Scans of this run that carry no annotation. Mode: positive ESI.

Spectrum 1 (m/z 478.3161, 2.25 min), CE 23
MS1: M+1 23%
57.7601=86
64.2591=84
73.2725=83
74.1637=86
74.4843=77
82.6541=92
93.3303=85
93.5207=76
95.7872=84
118.7710=87
120.1196=79
133.4028=84
177.3719=100
205.1096=78
281.9451=84

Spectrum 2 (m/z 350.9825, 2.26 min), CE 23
70.9894=31
90.9768=100
220.9342=39
272.2406=33
282.9056=49
297.9914=33
336.7917=28

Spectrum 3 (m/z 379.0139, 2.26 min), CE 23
51.1850=91
57.6809=89
64.1161=100
72.9088=90
75.1691=84
88.3814=96
100.3065=86
102.5715=88
105.5608=81
106.5350=83
284.1952=88
335.7433=81

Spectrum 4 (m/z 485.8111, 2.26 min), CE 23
61.0205=100
99.9965=89
233.8645=94
250.1508=97
266.8372=92

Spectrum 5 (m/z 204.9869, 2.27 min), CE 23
88.9781=25
165.9827=11
204.9872=100

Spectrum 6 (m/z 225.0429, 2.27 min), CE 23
86.9754=27
135.1049=26
195.9493=26
210.0780=24
225.0428=100

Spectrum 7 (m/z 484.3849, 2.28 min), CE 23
105.8643=83
154.8383=76
228.9367=79
352.9493=84
364.1771=100
373.8398=85
401.4716=84
422.1963=81
459.0005=91

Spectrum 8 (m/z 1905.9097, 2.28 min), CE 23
202.0887=100
271.5763=49
285.5349=50

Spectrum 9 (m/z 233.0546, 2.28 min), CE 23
50.0529=12
68.0170=17
117.0294=15
218.2397=14
233.0547=100

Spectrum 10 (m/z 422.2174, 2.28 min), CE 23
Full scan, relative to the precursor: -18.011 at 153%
75.0622=88
82.9721=100
89.9576=91
97.9886=90

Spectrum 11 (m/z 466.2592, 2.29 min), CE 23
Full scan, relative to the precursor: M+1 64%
104.8790=87
157.1047=81
165.1222=84
386.0165=96
452.9344=100

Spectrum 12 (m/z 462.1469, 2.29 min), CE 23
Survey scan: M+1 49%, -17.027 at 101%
65.0556=80
83.8743=86
285.2441=86
320.2837=100

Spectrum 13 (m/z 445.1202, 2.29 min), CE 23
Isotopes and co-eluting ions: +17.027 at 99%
58.9070=42
125.1681=42
160.1999=35
350.2777=43
359.0278=100

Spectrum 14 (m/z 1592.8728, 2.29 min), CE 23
214.9037=94
299.8846=79
348.6224=88
482.1306=86
588.1293=98
604.9800=83
725.6489=81
836.1105=94
1110.0543=100
1182.7147=89
1420.2268=90

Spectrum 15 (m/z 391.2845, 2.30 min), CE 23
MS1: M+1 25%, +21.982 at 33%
63.9498=95
64.9601=87
66.0479=85
72.9497=91
84.9600=91
112.0942=88
167.0696=89
192.9463=100
288.8919=92

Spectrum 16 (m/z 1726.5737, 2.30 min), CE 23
154.8022=78
229.8665=93
551.9383=88
650.3649=81
711.1089=86
718.6089=100
790.9691=93
1661.5387=91

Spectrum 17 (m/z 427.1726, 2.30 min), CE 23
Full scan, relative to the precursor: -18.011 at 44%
88.9781=23
103.8805=24
154.8524=23
232.9603=20
291.0140=22
291.1307=21
326.8278=19
427.1731=100

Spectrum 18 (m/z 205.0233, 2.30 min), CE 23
88.9782=12
202.7792=11
205.0234=100

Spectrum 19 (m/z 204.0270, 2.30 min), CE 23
81.0397=14
88.9781=18
194.9414=16
204.0272=100

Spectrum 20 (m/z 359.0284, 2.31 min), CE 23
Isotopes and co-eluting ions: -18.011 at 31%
59.9120=91
60.0481=84
110.9984=100
113.9634=91
130.1388=84
196.9429=89
300.8499=87

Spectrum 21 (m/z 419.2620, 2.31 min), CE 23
60.0247=100
68.0377=95
267.3095=90
306.2322=86
335.4153=92

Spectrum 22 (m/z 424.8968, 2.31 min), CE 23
52.0103=100
134.1723=96
265.3230=92
268.0331=96

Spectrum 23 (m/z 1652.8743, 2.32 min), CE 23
158.5369=57
166.0975=63
202.0888=100
267.5771=60
268.2723=58
269.9820=71
284.3341=64
327.0839=63
359.4432=53
363.1071=64
465.3798=60
467.4832=58

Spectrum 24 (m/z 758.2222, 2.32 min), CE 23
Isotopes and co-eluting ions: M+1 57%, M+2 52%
107.9669=6
109.9883=5
143.0654=5
143.0726=5
149.0452=16
167.0556=9
202.0887=8
221.0849=13
239.0947=23
281.0505=34
299.0617=100
341.0183=8
355.0699=54
359.0284=39
369.1220=5
389.9655=6
415.0367=45
429.0885=63
485.0053=5
503.1068=66
530.9535=5
758.2216=7

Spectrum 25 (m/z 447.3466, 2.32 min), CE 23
116.0942=83
294.7207=63
308.9651=62
429.1459=100

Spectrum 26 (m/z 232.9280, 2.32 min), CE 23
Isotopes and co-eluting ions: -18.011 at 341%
88.9781=100
129.9950=49
142.9214=43
144.9930=42
164.1255=39

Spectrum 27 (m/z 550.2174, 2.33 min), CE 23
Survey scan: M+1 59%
58.6279=89
76.0866=82
80.7061=90
87.8246=90
146.9966=93
234.4689=88
237.4737=100

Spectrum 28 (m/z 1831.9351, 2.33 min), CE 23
152.2379=71
177.9388=76
227.4423=77
342.4254=86
343.8030=85
832.7985=68
931.8828=77
1040.5203=88
1070.3373=99
1113.1521=74
1639.5798=100

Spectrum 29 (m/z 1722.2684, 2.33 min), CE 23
171.6640=77
256.6277=73
328.7905=80
329.4842=77
336.3923=81
360.6912=76
475.3621=72
482.5578=100
485.5007=79
865.0269=83
1116.2667=96
1416.0247=92

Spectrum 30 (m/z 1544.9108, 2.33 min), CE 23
177.6571=77
209.9357=74
257.4366=80
274.3213=85
380.4579=78
445.5343=100
577.8426=79
677.7023=84
866.6248=84
1471.5966=96

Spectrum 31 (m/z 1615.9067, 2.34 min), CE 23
198.7774=77
244.9370=87
245.4507=79
277.3156=73
447.9268=100
551.6727=85
597.1203=98
1367.1552=97
1486.9780=93
1590.3433=97

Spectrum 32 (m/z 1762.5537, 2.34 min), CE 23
231.4991=85
231.9820=90
315.9493=86
353.6765=84
358.3967=92
490.0803=89
554.2401=87
566.2837=99
1544.8949=100

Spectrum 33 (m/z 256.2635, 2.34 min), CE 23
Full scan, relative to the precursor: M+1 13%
72.9485=1
79.8875=1
106.0415=1
256.2634=100

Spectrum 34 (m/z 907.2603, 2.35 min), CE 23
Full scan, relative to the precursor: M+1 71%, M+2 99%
144.4041=95
149.7308=86
151.2772=78
162.3677=100
225.2182=88
483.6314=80
598.4868=89

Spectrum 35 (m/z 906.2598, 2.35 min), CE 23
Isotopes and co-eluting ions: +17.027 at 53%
107.9666=54
162.1954=50
248.0343=47
299.0627=66
355.0683=95
388.8829=43
429.0885=100
442.8522=48
695.9516=59
795.4522=60
818.4636=52

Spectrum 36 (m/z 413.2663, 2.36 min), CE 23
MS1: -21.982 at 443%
86.9067=18
91.1198=17
103.9282=18
212.0401=16
213.7625=16
366.2517=17
413.2661=100

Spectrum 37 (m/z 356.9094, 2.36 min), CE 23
79.9791=100
180.9914=82
190.0603=79
208.7556=88

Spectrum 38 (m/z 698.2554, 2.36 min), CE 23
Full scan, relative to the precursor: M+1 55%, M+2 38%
75.9537=39
80.9480=49
128.0743=56
149.0455=61
221.0838=65
239.0946=47
295.1029=100
337.3098=57
337.4120=47
369.1226=91
536.8796=53

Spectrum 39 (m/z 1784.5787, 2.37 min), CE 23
211.7195=86
286.1345=87
307.8242=92
318.5363=80
349.3036=87
395.4484=100
405.4865=88
547.9643=92
589.7126=82
665.6962=100
993.3061=82
1235.1173=88
1354.8405=88
1672.1636=94

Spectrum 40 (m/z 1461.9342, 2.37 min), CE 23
183.3204=53
202.0888=100
216.1381=54
268.3661=62
391.2092=53

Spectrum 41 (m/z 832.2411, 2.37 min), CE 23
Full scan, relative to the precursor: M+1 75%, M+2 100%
107.9671=9
161.1045=9
221.0844=10
239.0952=15
281.0515=11
299.0620=33
324.0583=9
355.0697=100
415.0373=15
429.0886=16

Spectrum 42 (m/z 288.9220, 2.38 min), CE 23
90.9768=76
124.0194=25
132.1313=29
220.9347=100
280.2589=24

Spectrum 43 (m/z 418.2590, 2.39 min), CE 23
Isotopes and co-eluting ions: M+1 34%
53.0433=88
74.0891=79
90.0041=95
106.8460=77
127.9971=94
240.0991=100
288.3301=95

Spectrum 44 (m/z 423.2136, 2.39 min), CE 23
86.1083=7
106.0488=7
123.8596=9
135.1686=8
165.1887=7
172.8112=7
216.0846=7
236.1392=8
321.7730=8
330.8251=9
423.2136=100

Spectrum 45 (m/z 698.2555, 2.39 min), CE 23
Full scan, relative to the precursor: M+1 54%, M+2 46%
78.0556=73
273.8753=100
484.4863=87
606.3842=98
645.3012=99

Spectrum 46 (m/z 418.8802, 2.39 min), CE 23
54.9773=88
65.9407=97
172.0621=100
374.4026=94

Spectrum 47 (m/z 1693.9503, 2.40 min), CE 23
157.3643=83
162.4992=83
225.6650=80
293.9959=76
390.3564=72
471.6040=100
541.2960=75
636.6613=86
667.2124=80
711.6579=70
1058.3381=83

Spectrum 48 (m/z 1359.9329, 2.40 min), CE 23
148.0478=78
344.3228=96
554.0204=99
1028.1661=100

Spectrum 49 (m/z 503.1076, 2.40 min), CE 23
58.9429=34
124.0382=35
167.0552=41
221.0845=38
251.2777=34
261.9682=37
268.9808=34
281.0521=57
299.0620=100
359.0272=51
394.7867=31
415.0371=78

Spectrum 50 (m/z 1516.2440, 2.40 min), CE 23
166.1009=80
199.2996=83
283.9172=81
335.8767=80
426.5857=78
449.1457=100
554.1798=81
932.1723=93
1075.4758=94

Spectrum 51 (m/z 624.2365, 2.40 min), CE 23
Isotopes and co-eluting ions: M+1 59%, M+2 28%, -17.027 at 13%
75.8903=77
116.9384=82
265.9533=83
295.1044=100
458.1714=78
584.9062=86

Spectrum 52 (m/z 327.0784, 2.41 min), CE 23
58.9315=27
118.9388=29
130.1422=29
141.1805=27
146.0871=31
220.7585=28
327.0779=100

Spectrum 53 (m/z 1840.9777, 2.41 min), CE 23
903.7747=89
938.2467=100
999.8018=95

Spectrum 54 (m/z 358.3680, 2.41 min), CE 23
70.0789=32
116.0338=31
164.8529=31
185.1339=30
331.2630=43
358.3686=100

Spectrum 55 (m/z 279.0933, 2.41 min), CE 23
80.1078=15
92.8570=16
180.9780=15
203.0852=100
279.0936=96

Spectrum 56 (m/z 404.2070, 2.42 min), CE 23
50.2970=72
53.8821=77
60.2068=77
65.6335=74
88.9781=100
128.8593=77
211.1975=80
288.3644=75

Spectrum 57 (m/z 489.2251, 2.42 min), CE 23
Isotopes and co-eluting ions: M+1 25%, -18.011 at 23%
65.9865=9
289.2351=8
489.2258=100

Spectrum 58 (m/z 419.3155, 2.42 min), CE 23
65.0124=95
67.8934=84
73.0437=83
80.9376=100
82.9446=86
173.0654=89
255.1765=89
265.8188=97

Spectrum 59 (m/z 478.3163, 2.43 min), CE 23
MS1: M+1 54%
61.9585=91
102.9259=86
376.2274=84
410.9234=91
419.2565=100
473.7300=83

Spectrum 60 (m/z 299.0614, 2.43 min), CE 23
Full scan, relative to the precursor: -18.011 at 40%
168.1360=79
202.0660=100
225.1270=74
244.8435=78

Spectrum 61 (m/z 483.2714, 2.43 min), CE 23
88.9784=17
104.9346=13
180.8642=14
230.0722=13
329.9944=17
457.6685=19
483.2697=100

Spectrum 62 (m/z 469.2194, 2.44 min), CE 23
276.8837=23
332.0943=25
373.7565=32
438.1117=24
469.2215=100

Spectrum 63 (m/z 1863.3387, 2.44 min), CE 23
172.1296=93
192.0425=93
200.4180=89
215.4684=85
222.1811=83
354.6759=85
366.4409=86
453.6903=85
560.4800=86
571.7454=85
1133.6128=100
1157.1578=88

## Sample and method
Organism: Homo sapiens
Mass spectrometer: Thermo Orbitrap Exploris 240
Strain: HFF-hTERT fibroblasts
Time: 48 hours post infection
Material: cultured fibroblast cells
Treatment: HCMV infection (TB40/E-GFP)
Run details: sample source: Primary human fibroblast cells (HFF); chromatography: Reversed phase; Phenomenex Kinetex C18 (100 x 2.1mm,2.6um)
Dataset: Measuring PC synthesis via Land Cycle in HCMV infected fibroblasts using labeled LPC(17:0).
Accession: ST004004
